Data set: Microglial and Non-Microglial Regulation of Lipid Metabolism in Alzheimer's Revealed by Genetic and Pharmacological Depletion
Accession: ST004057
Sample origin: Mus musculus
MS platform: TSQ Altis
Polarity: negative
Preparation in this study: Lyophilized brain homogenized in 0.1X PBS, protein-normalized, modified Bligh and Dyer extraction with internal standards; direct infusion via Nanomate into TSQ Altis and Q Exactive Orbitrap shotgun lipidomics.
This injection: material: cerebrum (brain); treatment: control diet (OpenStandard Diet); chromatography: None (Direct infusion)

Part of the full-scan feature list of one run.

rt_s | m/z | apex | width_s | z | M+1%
1 | 690.7 | 1.1e5 | 4 | - | -
1 | 994.6 | 4.2e4 | 5 | - | -
2 | 552.4 | 6.1e4 | 3 | - | -
2 | 934.0 | 4.6e4 | 4 | - | -
3 | 994.0 | 5.3e4 | 7 | - | -
3 | 800.0 | 5.7e4 | 7 | - | -
3 | 969.0 | 4.9e4 | 4 | - | -
4 | 968.5 | 2.2e5 | 3 | 1 | 47
4 | 966.7 | 1.5e5 | 5 | 1 | 91
4 | 965.6 | 1.4e5 | 2 | 1 | 58
4 | 980.6 | 1.3e5 | 2 | 1 | 84
4 | 982.5 | 1.2e5 | 3 | 1 | 63
4 | 963.5 | 1.0e5 | 6 | - | -
4 | 972.4 | 8.7e4 | 4 | 1 | 72
4 | 840.2 | 8.2e4 | 2 | - | -
4 | 975.0 | 7.1e4 | 5 | - | -
4 | 608.8 | 5.0e4 | 4 | - | -
4 | 918.3 | 4.6e4 | 4 | - | -
4 | 956.5 | 4.5e4 | 6 | - | -
4 | 734.0 | 3.4e4 | 4 | - | -
4 | 811.7 | 9.6e4 | 4 | - | -
4 | 591.7 | 8.7e4 | 4 | - | -
4 | 692.0 | 7.3e4 | 5 | - | -
4 | 740.7 | 7.2e4 | 2 | - | -
4 | 535.9 | 5.5e4 | 4 | - | -
4 | 947.7 | 5.4e4 | 9 | - | -
5 | 865.4 | 1.1e5 | 4 | - | -
5 | 765.3 | 1.1e5 | 4 | - | -
5 | 713.5 | 9.4e4 | 9 | - | -
5 | 659.8 | 8.6e4 | 3 | - | -
5 | 627.7 | 8.2e4 | 6 | - | -
5 | 628.9 | 7.7e4 | 7 | - | -
5 | 511.2 | 5.8e4 | 7 | - | -
5 | 930.6 | 5.6e4 | 4 | - | -
5 | 988.7 | 4.8e4 | 6 | 1 | 88
5 | 831.3 | 4.6e4 | 5 | - | -
5 | 940.5 | 9.8e4 | 4 | - | -
5 | 742.4 | 9.1e4 | 7 | - | -
5 | 934.5 | 9.0e4 | 4 | - | -
5 | 783.5 | 8.3e4 | 4 | - | -
5 | 664.2 | 8.0e4 | 4 | - | -
5 | 614.7 | 7.9e4 | 7 | - | -
5 | 592.4 | 7.8e4 | 4 | - | -
5 | 735.5 | 7.4e4 | 8 | - | -
5 | 955.7 | 6.9e4 | 6 | - | -
5 | 976.1 | 6.3e4 | 5 | - | -
5 | 948.4 | 6.2e4 | 3 | - | -
5 | 938.0 | 6.1e4 | 3 | - | -
5 | 949.7 | 5.8e4 | 9 | - | -
5 | 901.7 | 5.4e4 | 3 | - | -
5 | 757.8 | 4.6e4 | 4 | - | -
6 | 675.3 | 9.4e4 | 6 | - | -
6 | 673.1 | 9.2e4 | 6 | - | -
6 | 551.7 | 8.1e4 | 6 | - | -
6 | 654.8 | 6.8e4 | 5 | - | -
6 | 851.8 | 6.7e4 | 8 | - | -
6 | 873.3 | 6.2e4 | 5 | - | -
6 | 699.3 | 5.9e4 | 3 | - | -
6 | 717.0 | 4.5e4 | 3 | - | -
6 | 973.1 | 3.3e4 | 2 | - | -
6 | 895.0 | 3.1e4 | 4 | - | -
6 | 741.4 | 1.1e5 | 4 | - | -
6 | 720.1 | 1.1e5 | 5 | - | -
6 | 587.6 | 1.0e5 | 7 | - | -
6 | 601.8 | 7.4e4 | 5 | - | -
6 | 734.8 | 7.1e4 | 4 | - | -
6 | 903.0 | 6.8e4 | 2 | - | -
6 | 663.7 | 5.4e4 | 5 | - | -
6 | 897.3 | 2.8e4 | 3 | - | -
7 | 666.2 | 1.1e5 | 2 | 1 | 58
7 | 722.5 | 1.0e5 | 10 | - | -
7 | 642.7 | 8.1e4 | 5 | - | -
7 | 707.8 | 7.5e4 | 6 | - | -
7 | 923.3 | 6.4e4 | 6 | - | -
7 | 570.4 | 4.3e4 | 7 | - | -
7 | 701.2 | 9.3e4 | 7 | - | -
7 | 985.8 | 7.0e4 | 3 | - | -
7 | 605.5 | 6.4e4 | 7 | - | -
7 | 958.2 | 4.9e4 | 5 | - | -
8 | 723.4 | 8.3e4 | 4 | - | -
8 | 525.9 | 7.0e4 | 6 | - | -
8 | 818.2 | 7.0e4 | 5 | - | -
8 | 899.9 | 6.6e4 | 6 | - | -
8 | 615.3 | 6.2e4 | 7 | - | -
8 | 715.8 | 5.4e4 | 5 | - | -
8 | 575.3 | 5.3e4 | 3 | - | -
8 | 941.0 | 4.3e4 | 2 | - | -
8 | 913.0 | 2.8e4 | 4 | - | -
8 | 759.1 | 9.9e4 | 7 | - | -
8 | 691.3 | 9.6e4 | 3 | - | -
8 | 958.6 | 9.2e4 | 4 | - | -
8 | 703.7 | 8.3e4 | 4 | - | -
8 | 812.2 | 8.0e4 | 6 | - | -
8 | 639.4 | 7.8e4 | 7 | - | -
8 | 950.7 | 7.4e4 | 3 | 1 | 73
8 | 965.0 | 7.1e4 | 7 | - | -
8 | 962.8 | 6.5e4 | 6 | 1 | 78
8 | 996.6 | 5.9e4 | 4 | 1 | 95
8 | 998.6 | 5.8e4 | 4 | 1 | 62
8 | 946.4 | 5.8e4 | 4 | - | -
8 | 653.9 | 5.3e4 | 9 | - | -
8 | 925.9 | 4.6e4 | 6 | - | -
8 | 871.4 | 4.3e4 | 3 | - | -
8 | 783.2 | 3.4e4 | 3 | - | -
9 | 880.4 | 1.2e5 | 6 | - | -
9 | 807.0 | 9.2e4 | 6 | - | -
9 | 851.5 | 8.3e4 | 4 | - | -
9 | 591.9 | 7.5e4 | 3 | - | -
9 | 742.0 | 5.6e4 | 7 | - | -
9 | 915.9 | 4.7e4 | 3 | - | -
9 | 984.7 | 4.4e4 | 11 | - | -
9 | 940.2 | 3.4e4 | 5 | - | -
9 | 925.0 | 3.2e4 | 3 | - | -
9 | 879.5 | 1.3e5 | 8 | - | -
9 | 764.1 | 1.3e5 | 8 | - | -
9 | 627.3 | 8.6e4 | 4 | - | -
9 | 875.6 | 8.5e4 | 4 | - | -
9 | 730.2 | 7.5e4 | 7 | - | -
9 | 705.3 | 7.4e4 | 9 | - | -
9 | 725.9 | 7.3e4 | 4 | - | -
9 | 707.0 | 7.1e4 | 3 | - | -
9 | 631.7 | 6.8e4 | 3 | - | -
9 | 952.6 | 5.8e4 | 13 | - | -
9 | 955.1 | 5.5e4 | 5 | 1 | 82
9 | 869.3 | 4.7e4 | 6 | - | -
9 | 618.0 | 4.5e4 | 4 | - | -
9 | 872.0 | 4.0e4 | 6 | - | -
10 | 685.8 | 1.5e5 | 2 | - | -
10 | 675.6 | 9.3e4 | 7 | - | -
10 | 753.8 | 8.9e4 | 6 | - | -
10 | 610.8 | 8.8e4 | 6 | - | -
10 | 784.4 | 8.5e4 | 9 | - | -
10 | 677.6 | 7.3e4 | 12 | - | -
10 | 811.3 | 7.3e4 | 9 | - | -
10 | 637.0 | 6.8e4 | 7 | - | -
10 | 655.1 | 6.6e4 | 2 | - | -
10 | 979.7 | 6.4e4 | 3 | - | -
10 | 936.3 | 5.5e4 | 11 | - | -
10 | 973.6 | 4.6e4 | 4 | - | -
10 | 680.1 | 1.5e5 | 4 | 1 | 63
10 | 734.5 | 1.2e5 | 5 | - | -
10 | 663.8 | 9.6e4 | 3 | - | -
10 | 739.3 | 9.3e4 | 8 | - | -
10 | 928.5 | 7.8e4 | 5 | - | -
10 | 609.4 | 6.8e4 | 10 | - | -
10 | 920.7 | 5.5e4 | 5 | - | -
10 | 857.0 | 5.4e4 | 4 | - | -
10 | 967.8 | 4.7e4 | 8 | - | -
10 | 916.4 | 4.7e4 | 8 | - | -
10 | 512.2 | 3.7e4 | 3 | - | -
10 | 944.1 | 3.0e4 | 4 | - | -
11 | 843.2 | 1.2e5 | 7 | - | -
11 | 813.7 | 1.1e5 | 3 | - | -
11 | 648.6 | 1.0e5 | 3 | - | -
11 | 585.7 | 9.6e4 | 18 | - | -
11 | 696.5 | 8.9e4 | 6 | - | -
11 | 830.6 | 8.8e4 | 7 | - | -
11 | 695.7 | 7.8e4 | 5 | - | -
11 | 610.2 | 7.5e4 | 9 | - | -
11 | 656.9 | 7.2e4 | 7 | - | -
11 | 901.6 | 6.4e4 | 3 | - | -
11 | 896.8 | 5.7e4 | 5 | - | -
11 | 647.7 | 5.6e4 | 5 | - | -
11 | 900.6 | 5.4e4 | 4 | - | -
11 | 663.0 | 5.2e4 | 3 | - | -
11 | 932.9 | 3.3e4 | 5 | - | -
11 | 932.1 | 3.0e4 | 4 | - | -
11 | 703.3 | 1.0e5 | 5 | - | -
11 | 800.9 | 7.8e4 | 2 | - | -
11 | 553.1 | 6.9e4 | 7 | - | -
11 | 927.9 | 6.2e4 | 3 | - | -
11 | 868.1 | 6.0e4 | 5 | - | -
11 | 654.2 | 5.7e4 | 9 | - | -
11 | 968.8 | 5.3e4 | 4 | - | -
11 | 953.8 | 5.2e4 | 6 | - | -
12 | 567.6 | 1.1e5 | 3 | - | -
12 | 533.5 | 1.0e5 | 8 | - | -
12 | 758.2 | 1.0e5 | 5 | - | -
12 | 529.7 | 1.0e5 | 5 | - | -
12 | 655.8 | 8.6e4 | 9 | - | -
12 | 734.0 | 7.5e4 | 9 | - | -
12 | 976.6 | 7.4e4 | 2 | - | -
12 | 987.7 | 7.0e4 | 8 | - | -
12 | 653.5 | 6.0e4 | 2 | - | -
12 | 531.1 | 5.7e4 | 10 | - | -
12 | 957.0 | 5.4e4 | 3 | - | -
12 | 989.8 | 4.7e4 | 3 | - | -
12 | 929.4 | 4.5e4 | 7 | - | -
12 | 724.8 | 1.1e5 | 6 | - | -
12 | 765.2 | 1.0e5 | 6 | - | -
12 | 904.0 | 8.9e4 | 3 | - | -
12 | 740.1 | 8.0e4 | 5 | - | -
12 | 714.3 | 7.8e4 | 5 | - | -
12 | 782.1 | 7.2e4 | 4 | - | -
12 | 873.1 | 6.6e4 | 6 | - | -
12 | 936.7 | 6.0e4 | 10 | - | -
12 | 993.2 | 4.6e4 | 13 | - | -
13 | 622.3 | 1.5e5 | 3 | - | -
13 | 629.2 | 1.2e5 | 3 | - | -
13 | 866.4 | 1.0e5 | 6 | - | -
13 | 628.2 | 8.7e4 | 6 | - | -
13 | 651.0 | 8.4e4 | 12 | - | -
13 | 617.2 | 8.1e4 | 6 | - | -
13 | 604.2 | 8.0e4 | 3 | - | -
13 | 612.9 | 7.1e4 | 9 | - | -
13 | 530.2 | 6.6e4 | 3 | - | -
13 | 599.3 | 6.2e4 | 6 | - | -
13 | 605.0 | 5.3e4 | 8 | - | -
13 | 988.3 | 5.0e4 | 5 | - | -
13 | 999.5 | 3.8e4 | 4 | - | -
13 | 725.2 | 8.5e4 | 6 | - | -
13 | 661.9 | 8.1e4 | 3 | - | -
13 | 620.5 | 7.2e4 | 8 | - | -
13 | 646.1 | 6.8e4 | 5 | - | -
13 | 983.7 | 6.8e4 | 12 | - | -
13 | 898.1 | 6.3e4 | 6 | - | -
13 | 971.6 | 6.0e4 | 7 | - | -
13 | 916.7 | 5.4e4 | 4 | - | -
13 | 915.1 | 5.1e4 | 5 | - | -
13 | 994.0 | 4.7e4 | 8 | - | -
13 | 979.9 | 4.6e4 | 4 | - | -
14 | 741.6 | 1.1e5 | 5 | - | -
14 | 521.1 | 9.8e4 | 4 | - | -
14 | 895.5 | 8.2e4 | 9 | - | -
14 | 803.0 | 7.7e4 | 3 | - | -
14 | 959.6 | 6.9e4 | 5 | - | -
14 | 633.2 | 6.6e4 | 7 | - | -
14 | 639.0 | 6.6e4 | 4 | - | -
14 | 827.7 | 6.5e4 | 7 | - | -
14 | 690.6 | 5.9e4 | 5 | - | -
14 | 990.8 | 4.1e4 | 4 | - | -
14 | 997.8 | 4.0e4 | 5 | - | -
14 | 878.0 | 1.1e5 | 9 | - | -
14 | 880.5 | 1.1e5 | 12 | 1 | 87
14 | 714.7 | 1.0e5 | 11 | - | -
14 | 697.1 | 9.6e4 | 8 | - | -
14 | 702.1 | 8.2e4 | 3 | - | -
14 | 919.7 | 7.7e4 | 7 | - | -
14 | 972.4 | 7.4e4 | 4 | - | -
14 | 802.1 | 7.0e4 | 13 | - | -
14 | 966.5 | 6.9e4 | 5 | - | -
14 | 961.3 | 6.7e4 | 17 | - | -
14 | 978.0 | 5.6e4 | 7 | - | -
14 | 958.1 | 4.6e4 | 2 | - | -
15 | 712.5 | 1.2e5 | 3 | - | -
15 | 647.2 | 1.0e5 | 3 | - | -
15 | 629.7 | 8.4e4 | 7 | - | -
15 | 902.9 | 6.8e4 | 4 | - | -
15 | 922.7 | 6.1e4 | 3 | - | -
15 | 603.2 | 5.7e4 | 6 | - | -
15 | 701.5 | 1.9e5 | 7 | - | -
15 | 967.0 | 1.1e5 | 2 | - | -
15 | 770.3 | 1.1e5 | 10 | - | -
15 | 500.3 | 9.5e4 | 8 | - | -
15 | 757.6 | 8.6e4 | 5 | - | -
15 | 613.7 | 8.1e4 | 5 | - | -
15 | 717.1 | 7.2e4 | 6 | - | -
15 | 843.7 | 7.2e4 | 6 | - | -
15 | 934.1 | 6.0e4 | 5 | - | -
15 | 974.2 | 6.0e4 | 6 | - | -
15 | 640.8 | 5.5e4 | 3 | - | -
15 | 944.9 | 5.4e4 | 11 | - | -
16 | 639.3 | 9.5e4 | 6 | 1 | 58
16 | 917.7 | 9.2e4 | 7 | - | -
16 | 801.1 | 9.2e4 | 8 | - | -
16 | 611.4 | 8.7e4 | 5 | - | -
16 | 930.3 | 7.4e4 | 4 | - | -
16 | 928.5 | 7.2e4 | 2 | - | -
16 | 896.3 | 5.9e4 | 9 | - | -
16 | 608.0 | 5.7e4 | 5 | - | -
16 | 927.0 | 4.9e4 | 9 | - | -
16 | 992.2 | 4.4e4 | 8 | - | -
16 | 940.2 | 3.8e4 | 6 | - | -
16 | 643.6 | 1.1e5 | 21 | - | -
16 | 672.7 | 9.2e4 | 16 | - | -
16 | 682.9 | 8.6e4 | 8 | - | -
16 | 589.4 | 8.5e4 | 6 | - | -
16 | 715.6 | 7.5e4 | 11 | - | -
16 | 881.7 | 7.3e4 | 5 | - | -
16 | 871.1 | 6.6e4 | 8 | - | -
16 | 991.6 | 6.5e4 | 6 | - | -
16 | 984.4 | 6.4e4 | 3 | - | -
16 | 581.2 | 6.4e4 | 4 | - | -
16 | 593.2 | 6.2e4 | 5 | - | -
16 | 950.8 | 6.1e4 | 6 | - | -
16 | 955.6 | 4.4e4 | 7 | - | -
16 | 957.7 | 3.9e4 | 2 | - | -
16 | 925.1 | 3.6e4 | 3 | - | -
17 | 652.5 | 1.4e5 | 3 | 1 | 68
17 | 649.6 | 1.1e5 | 10 | - | -
17 | 651.5 | 1.1e5 | 6 | - | -
17 | 749.2 | 9.4e4 | 3 | - | -
17 | 657.3 | 9.3e4 | 3 | - | -
17 | 637.5 | 8.9e4 | 11 | - | -
17 | 643.2 | 8.5e4 | 5 | - | -
17 | 740.6 | 8.0e4 | 9 | - | -
17 | 755.9 | 7.6e4 | 7 | - | -
17 | 603.8 | 7.3e4 | 8 | - | -
17 | 616.2 | 7.2e4 | 9 | - | -
17 | 815.4 | 7.1e4 | 8 | - | -
17 | 994.9 | 6.4e4 | 4 | - | -
17 | 946.6 | 6.0e4 | 4 | 1 | 89
17 | 511.5 | 5.8e4 | 8 | - | -
17 | 969.8 | 5.1e4 | 2 | - | -
17 | 722.6 | 1.4e5 | 7 | - | -
17 | 696.7 | 1.1e5 | 4 | - | -
17 | 852.2 | 7.6e4 | 4 | - | -
17 | 979.7 | 5.4e4 | 4 | - | -
17 | 829.1 | 4.9e4 | 8 | - | -
17 | 916.3 | 4.7e4 | 2 | - | -
17 | 975.2 | 2.3e4 | 3 | - | -
18 | 671.2 | 1.3e5 | 5 | 1 | 52
18 | 941.9 | 1.1e5 | 5 | - | -
18 | 697.9 | 9.4e4 | 12 | - | -
18 | 723.0 | 8.9e4 | 6 | - | -
18 | 872.6 | 8.9e4 | 10 | - | -
18 | 685.0 | 8.1e4 | 6 | - | -
18 | 807.1 | 6.8e4 | 5 | - | -
18 | 760.9 | 6.8e4 | 4 | - | -
18 | 858.9 | 6.7e4 | 6 | - | -
18 | 957.2 | 5.3e4 | 6 | 1 | 76
18 | 949.1 | 5.0e4 | 9 | - | -
18 | 934.8 | 4.6e4 | 5 | - | -
18 | 953.3 | 3.0e4 | 6 | - | -
18 | 700.9 | 1.3e5 | 4 | - | -
18 | 736.8 | 1.2e5 | 9 | - | -
18 | 724.4 | 1.0e5 | 9 | - | -
18 | 695.2 | 9.9e4 | 7 | - | -
18 | 599.0 | 9.6e4 | 4 | - | -
18 | 648.4 | 9.6e4 | 3 | - | -
18 | 799.4 | 8.9e4 | 16 | - | -
18 | 596.1 | 8.6e4 | 2 | - | -
18 | 913.5 | 7.9e4 | 3 | 1 | 50
18 | 529.8 | 6.3e4 | 4 | - | -
18 | 982.2 | 5.7e4 | 3 | - | -
18 | 901.0 | 4.8e4 | 5 | - | -
18 | 988.7 | 4.6e4 | 14 | - | -
19 | 587.7 | 1.0e5 | 6 | - | -
19 | 961.7 | 6.9e4 | 9 | - | -
19 | 783.4 | 6.7e4 | 5 | - | -
19 | 622.4 | 5.5e4 | 4 | - | -
19 | 507.9 | 5.1e4 | 12 | - | -
19 | 940.6 | 4.8e4 | 10 | - | -
19 | 813.4 | 9.2e4 | 11 | - | -
19 | 951.7 | 5.4e4 | 4 | - | -
19 | 915.9 | 4.5e4 | 6 | - | -
19 | 994.2 | 3.0e4 | 5 | - | -
20 | 722.4 | 1.3e5 | 6 | - | -
20 | 676.9 | 1.1e5 | 5 | - | -
20 | 685.7 | 1.0e5 | 5 | - | -
20 | 731.6 | 8.7e4 | 9 | - | -
20 | 705.8 | 8.0e4 | 5 | - | -
20 | 602.0 | 7.2e4 | 12 | - | -
20 | 663.3 | 7.0e4 | 6 | - | -
20 | 875.5 | 6.5e4 | 14 | - | -
20 | 590.4 | 5.8e4 | 5 | - | -
20 | 610.7 | 1.3e5 | 2 | - | -
20 | 808.7 | 1.2e5 | 4 | - | -
20 | 715.3 | 1.1e5 | 5 | 1 | 48
20 | 798.7 | 9.6e4 | 7 | - | -
20 | 819.4 | 9.5e4 | 6 | - | -
20 | 602.9 | 8.6e4 | 5 | - | -
20 | 517.8 | 8.0e4 | 7 | - | -
20 | 855.6 | 6.4e4 | 8 | - | -
20 | 973.7 | 6.1e4 | 11 | - | -
20 | 983.4 | 5.8e4 | 9 | - | -
20 | 911.2 | 5.0e4 | 4 | - | -
20 | 941.2 | 4.5e4 | 3 | - | -
20 | 996.3 | 4.3e4 | 4 | - | -
21 | 663.6 | 1.3e5 | 15 | - | -
21 | 620.4 | 1.1e5 | 2 | - | -
21 | 604.7 | 1.1e5 | 11 | - | -
21 | 721.0 | 9.3e4 | 12 | - | -
21 | 672.4 | 9.2e4 | 5 | - | -
21 | 635.4 | 8.5e4 | 11 | - | -
21 | 515.4 | 8.4e4 | 4 | - | -
21 | 521.9 | 7.4e4 | 4 | - | -
21 | 622.0 | 6.8e4 | 9 | - | -
21 | 957.6 | 6.1e4 | 3 | - | -
21 | 623.4 | 1.2e5 | 8 | - | -
21 | 882.3 | 1.2e5 | 5 | - | -
21 | 738.0 | 1.1e5 | 10 | - | -
21 | 684.2 | 1.0e5 | 9 | - | -
21 | 698.5 | 9.6e4 | 7 | - | -
21 | 612.6 | 8.7e4 | 7 | - | -
21 | 530.4 | 8.0e4 | 7 | - | -
21 | 649.1 | 7.3e4 | 8 | - | -
21 | 831.0 | 7.1e4 | 4 | - | -
21 | 637.6 | 6.9e4 | 7 | - | -
21 | 635.8 | 6.6e4 | 10 | - | -
21 | 734.3 | 5.9e4 | 7 | - | -
21 | 954.6 | 5.4e4 | 2 | - | -
21 | 901.5 | 5.2e4 | 8 | - | -
22 | 882.5 | 2.8e5 | 4 | - | -
22 | 883.6 | 2.6e5 | 2 | - | -
22 | 880.8 | 2.0e5 | 2 | - | -
22 | 694.5 | 2.0e5 | 4 | - | -
22 | 692.4 | 1.9e5 | 3 | - | -
22 | 873.7 | 1.0e5 | 2 | - | -
22 | 609.8 | 9.6e4 | 4 | - | -
